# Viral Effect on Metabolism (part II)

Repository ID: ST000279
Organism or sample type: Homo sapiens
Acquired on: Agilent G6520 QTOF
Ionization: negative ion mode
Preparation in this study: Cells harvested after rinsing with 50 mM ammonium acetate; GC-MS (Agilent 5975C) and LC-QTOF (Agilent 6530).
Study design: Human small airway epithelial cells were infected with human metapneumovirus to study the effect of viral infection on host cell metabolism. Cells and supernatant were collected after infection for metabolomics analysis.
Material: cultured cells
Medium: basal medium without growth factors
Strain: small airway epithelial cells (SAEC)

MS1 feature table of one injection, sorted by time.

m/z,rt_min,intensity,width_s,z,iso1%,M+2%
421.405,3.10,1.3e3,13,-,-,-
474.271,3.10,1.0e3,6,-,-,-
280.983,3.13,3.5e3,66,-,-,-
765.153,3.13,1.3e3,16,-,-,-
431.099,3.13,1.2e3,23,-,-,-
287.101,3.13,1.2e3,59,-,-,-
585.178,3.13,1.1e3,24,-,-,-
344.979,3.15,1.9e3,45,-,-,-
792.376,3.15,1.8e3,14,1,49,-
509.215,3.15,1.3e3,10,-,-,-
386.076,3.15,1.1e3,24,-,-,-
250.145,3.16,2.0e3,9,-,-,-
667.301,3.18,2.4e3,8,1,39,-
391.356,3.18,1.7e3,10,-,-,-
383.061,3.18,1.1e3,14,-,-,-
363.260,3.18,1.0e3,8,-,-,-
251.135,3.20,1.4e3,8,-,-,-
421.046,3.20,1.3e3,29,-,-,-
645.315,3.21,3.2e3,9,1,37,22
749.170,3.21,1.5e3,47,-,-,-
406.105,3.21,1.0e3,9,-,-,-
127.001,3.23,1.1e3,6,-,-,-
543.153,3.25,3.2e3,65,1,25,-
653.284,3.25,2.6e3,11,1,36,-
312.170,3.25,2.2e3,12,1,24,-
415.039,3.25,1.9e3,26,-,-,-
183.019,3.25,1.3e3,32,-,-,-
765.160,3.26,1.5e3,22,-,-,-
461.046,3.26,1.4e3,28,-,-,-
363.323,3.28,2.1e3,14,-,-,-
369.108,3.28,2.1e3,30,-,-,-
759.148,3.30,1.3e3,23,-,-,-
383.067,3.30,1.2e3,27,-,-,-
237.112,3.31,2.3e3,8,-,-,-
445.088,3.31,1.4e3,33,-,-,-
1086.282,3.31,9.9e2,38,1,51,-
180.991,3.33,3.5e3,56,-,-,-
344.117,3.33,2.9e3,27,-,-,-
387.112,3.33,1.4e3,47,-,-,-
618.287,3.33,1.3e3,14,-,-,-
1107.261,3.33,9.9e2,58,-,-,-
271.085,3.35,2.7e3,78,-,-,-
439.082,3.35,2.0e3,42,-,-,-
369.111,3.35,1.7e3,25,-,-,-
1063.298,3.35,1.7e3,24,-,-,-
639.266,3.35,1.3e3,10,1,39,-
327.253,3.35,1.1e3,9,-,-,-
483.132,3.36,2.8e3,50,1,19,-
400.109,3.36,1.7e3,33,-,-,-
244.985,3.36,1.4e3,14,-,-,-
579.206,3.36,1.4e3,108,-,-,-
339.193,3.36,1.1e3,7,-,-,-
361.006,3.36,9.9e2,44,-,-,-
403.134,3.38,2.8e3,59,-,-,-
355.285,3.38,2.0e3,9,-,-,-
291.101,3.38,1.1e3,21,-,-,-
311.294,3.40,2.9e3,12,1,23,-
744.172,3.40,1.4e3,52,-,-,-
765.172,3.40,1.4e3,19,-,-,-
565.216,3.40,1.3e3,11,-,-,-
763.164,3.40,1.3e3,33,-,-,-
708.218,3.40,1.1e3,28,-,-,-
410.222,3.40,1.1e3,11,-,-,-
335.295,3.41,1.6e3,11,-,-,-
313.236,3.41,1.2e3,14,-,-,-
239.075,3.41,1.2e3,19,-,-,-
461.051,3.41,1.1e3,24,-,-,-
728.191,3.43,1.9e3,46,-,-,-
915.595,3.45,3.4e3,13,-,-,-
333.278,3.45,2.2e3,10,-,-,-
130.992,3.46,3.1e3,74,-,-,-
911.562,3.46,2.6e3,13,1,49,-
499.132,3.46,1.4e3,31,-,-,-
194.988,3.46,1.3e3,60,-,-,-
698.370,3.46,1.2e3,10,-,-,-
297.150,3.48,3.2e3,5,-,-,-
691.974,3.48,2.9e3,4,-,-,-
706.992,3.48,2.2e3,24,-,-,-
727.993,3.48,2.2e3,6,-,-,-
242.176,3.48,2.2e3,10,-,-,-
866.004,3.48,2.2e3,4,-,-,-
899.587,3.48,1.3e3,12,1,48,87
994.031,3.48,1.3e3,6,-,-,-
429.299,3.50,1.7e3,13,-,-,-
916.598,3.50,1.7e3,17,1,59,-
909.547,3.51,2.2e3,15,1,70,-
125.015,3.51,1.1e3,16,-,-,-
907.530,3.51,1.0e3,13,1,58,-
299.258,3.53,3.3e3,12,1,25,-
388.119,3.53,9.9e2,27,-,-,-
344.980,3.55,1.7e3,38,-,-,-
354.247,3.55,1.5e3,10,-,-,-
107.035,3.55,1.0e3,35,-,-,-
476.162,3.56,2.0e3,23,-,-,-
843.535,3.56,1.2e3,8,-,-,-
138.019,3.56,1.1e3,51,-,-,-
625.379,3.58,2.6e3,12,1,32,-
131.032,3.58,1.5e3,51,-,-,-
843.540,3.60,1.3e3,10,-,-,-
869.554,3.60,1.1e3,15,1,80,-
379.247,3.61,3.1e3,15,-,-,-
463.324,3.61,2.6e3,10,-,-,-
670.347,3.61,1.7e3,14,1,45,-
881.515,3.61,1.5e3,16,-,-,-
663.327,3.61,1.3e3,13,-,-,-
352.855,3.61,1.0e3,114,-,-,-
849.563,3.63,3.0e3,16,1,43,-
508.293,3.63,1.6e3,14,-,-,-
212.088,3.65,3.2e3,19,-,-,-
195.068,3.65,3.1e3,11,-,-,-
170.079,3.65,2.0e3,25,-,-,-
508.297,3.65,1.6e3,10,-,-,-
136.051,3.65,1.3e3,23,-,-,-
461.300,3.65,1.1e3,11,-,-,-
537.181,3.65,1.0e3,12,-,-,-
728.387,3.66,3.5e3,13,1,40,19
330.977,3.66,2.0e3,12,-,-,-
316.116,3.66,1.5e3,77,-,-,-
495.187,3.66,1.3e3,29,-,-,-
836.300,3.68,2.0e3,33,1,45,-
439.087,3.68,1.3e3,9,-,-,-
855.500,3.70,2.0e3,15,1,48,-
566.333,3.70,1.6e3,14,1,40,-
209.073,3.71,2.8e3,5,-,-,-
344.116,3.71,2.1e3,12,-,-,-
564.321,3.71,1.5e3,15,1,54,-
510.161,3.71,1.3e3,32,-,-,-
726.371,3.73,2.4e3,13,1,50,-
237.088,3.73,1.1e3,16,-,-,-
311.160,3.75,3.0e3,30,1,22,-
277.215,3.75,1.2e3,8,-,-,-
239.078,3.76,2.8e3,54,-,-,-
413.128,3.76,2.6e3,20,-,-,-
597.346,3.76,1.8e3,15,-,-,-
829.484,3.76,1.3e3,13,1,48,-
727.372,3.76,1.2e3,13,-,-,-
451.289,3.76,1.0e3,9,-,-,-
361.005,3.76,1.0e3,15,-,-,-
283.165,3.78,1.0e3,11,-,-,-
351.222,3.80,2.7e3,12,1,32,-
267.232,3.80,2.5e3,14,-,-,-
547.166,3.80,1.5e3,17,-,-,-
339.200,3.80,1.1e3,12,-,-,-
293.180,3.81,3.2e3,17,-,-,-
538.305,3.81,2.9e3,16,1,33,-
149.046,3.81,1.3e3,26,-,-,-
85.030,3.83,2.5e3,62,-,-,-
435.294,3.83,1.9e3,15,-,-,-
181.061,3.83,1.5e3,25,-,-,-
781.482,3.83,1.3e3,14,-,-,-
499.142,3.83,1.1e3,11,-,-,-
187.005,3.83,1.0e3,8,-,-,-
283.029,3.85,2.4e3,72,-,-,-
131.034,3.85,1.7e3,19,-,-,-
481.318,3.85,1.5e3,14,1,35,-
709.221,3.85,1.5e3,24,-,-,-
95.014,3.85,1.5e3,66,-,-,-
135.971,3.85,1.3e3,18,-,-,-
262.075,3.85,1.2e3,16,-,-,-
242.077,3.85,1.1e3,14,-,-,-
275.106,3.85,1.1e3,19,-,-,-
71.014,3.86,3.1e3,73,-,-,-
356.174,3.86,2.5e3,27,-,-,-
398.118,3.86,2.4e3,24,-,-,-
251.201,3.86,2.2e3,11,-,-,-
132.092,3.86,1.4e3,31,-,-,-
467.303,3.86,1.2e3,14,-,-,-
373.177,3.86,1.0e3,6,-,-,-
298.143,3.88,1.7e3,17,-,-,-
415.040,3.88,1.2e3,31,-,-,-
611.268,3.88,1.0e3,16,-,-,-
143.035,3.90,3.5e3,64,-,-,-
533.287,3.90,1.6e3,12,-,-,-
535.302,3.90,1.5e3,13,-,-,-
184.059,3.90,1.1e3,15,-,-,-
433.290,3.90,1.1e3,25,-,-,-
125.019,3.91,1.0e3,4,-,-,-
295.225,3.93,1.4e3,26,-,-,-
107.035,3.93,1.1e3,15,-,-,-
706.997,3.93,1.0e3,25,-,-,-
339.196,3.95,1.1e3,17,-,-,-
700.524,3.95,1.1e3,25,-,-,-
510.157,3.95,1.0e3,13,-,-,-
210.074,3.96,2.2e3,19,-,-,-
237.090,3.96,1.1e3,20,-,-,-
239.125,3.98,1.5e3,15,-,-,-
611.262,3.98,1.3e3,15,-,-,-
267.228,3.98,1.1e3,9,-,-,-
212.071,4.00,1.9e3,6,-,-,-
214.050,4.00,1.2e3,44,-,-,-
125.012,4.00,1.1e3,5,-,-,-
447.133,4.00,1.1e3,11,-,-,-
507.271,4.01,1.7e3,16,-,-,-
271.226,4.01,1.6e3,14,-,-,-
474.214,4.01,1.0e3,14,-,-,-
357.178,4.01,9.9e2,15,-,-,-
318.115,4.03,1.2e3,13,-,-,-
447.274,4.03,9.9e2,14,-,-,-
401.059,4.05,2.5e3,9,-,-,-
275.106,4.05,1.4e3,20,-,-,-
